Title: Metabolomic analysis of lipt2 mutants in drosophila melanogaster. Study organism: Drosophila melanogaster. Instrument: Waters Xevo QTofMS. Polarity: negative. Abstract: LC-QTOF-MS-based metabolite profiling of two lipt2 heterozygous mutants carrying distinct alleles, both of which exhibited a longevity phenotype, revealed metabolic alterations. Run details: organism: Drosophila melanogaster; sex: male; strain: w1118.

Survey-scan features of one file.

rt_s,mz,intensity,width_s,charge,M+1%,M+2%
1103,116.972,3.3e0,5,-,-,-
1104,60.016,5.0e0,12,-,-,-
1112,219.005,3.0e0,6,-,-,-
1114,142.018,1.1e1,11,-,-,-
1114,59.609,2.0e0,6,-,-,-
1116,219.005,3.0e0,6,-,-,-
1118,240.970,9.1e0,7,-,-,-
1118,188.974,1.0e1,6,-,-,-
1120,240.966,1.3e1,5,-,-,-
1124,144.969,2.0e0,4,-,-,-
1127,60.016,4.1e0,8,-,-,-
1128,242.968,9.9e0,8,-,-,-
1128,243.968,3.0e0,6,-,-,-
1135,125.041,5.1e0,6,-,-,-
1136,105.022,3.0e0,3,-,-,-
1137,89.024,2.0e0,6,-,-,-
1139,360.975,2.0e0,4,-,-,-
1139,128.008,2.0e0,6,-,-,-
1140,89.029,4.1e0,13,-,-,-
1142,240.970,1.2e1,5,-,-,-
1143,60.018,7.7e0,13,-,-,-
1144,218.006,8.1e0,6,-,-,-
1144,128.960,7.1e0,7,-,-,-
1144,148.062,3.0e0,6,-,-,-
1146,116.975,4.1e0,3,-,-,-
1150,105.022,5.1e0,4,-,-,-
1155,158.992,8.1e0,3,-,-,-
1156,188.971,6.1e0,10,-,-,-
1163,96.972,3.0e0,8,-,-,-
1163,61.017,3.0e0,3,-,-,-
1165,240.975,1.5e1,8,-,-,-
1165,142.022,1.0e1,6,-,-,-
1167,182.972,2.0e0,10,-,-,-
1168,299.006,8.1e0,10,-,-,-
1169,128.958,8.1e0,4,-,-,-
1170,120.046,4.1e0,5,-,-,-
1171,299.006,8.1e0,10,-,-,-
1172,208.998,2.0e0,9,-,-,-
1173,119.927,2.0e0,9,-,-,-
1174,240.969,1.4e1,6,-,-,-
1174,218.010,7.7e0,8,-,-,-
1174,128.957,6.1e0,6,-,-,-
1177,142.971,1.1e1,8,-,-,-
1181,242.969,1.0e1,5,-,-,-
1181,220.989,4.1e0,6,-,-,-
1183,188.973,8.0e0,5,-,-,-
1184,114.056,5.1e0,3,-,-,-
1184,91.010,3.0e0,4,-,-,-
1184,61.017,3.0e0,4,-,-,-
1184,116.968,3.0e0,6,-,-,-
1194,209.007,2.0e0,6,-,-,-
1194,105.010,2.0e0,6,-,-,-
1195,240.976,1.4e1,11,-,-,-
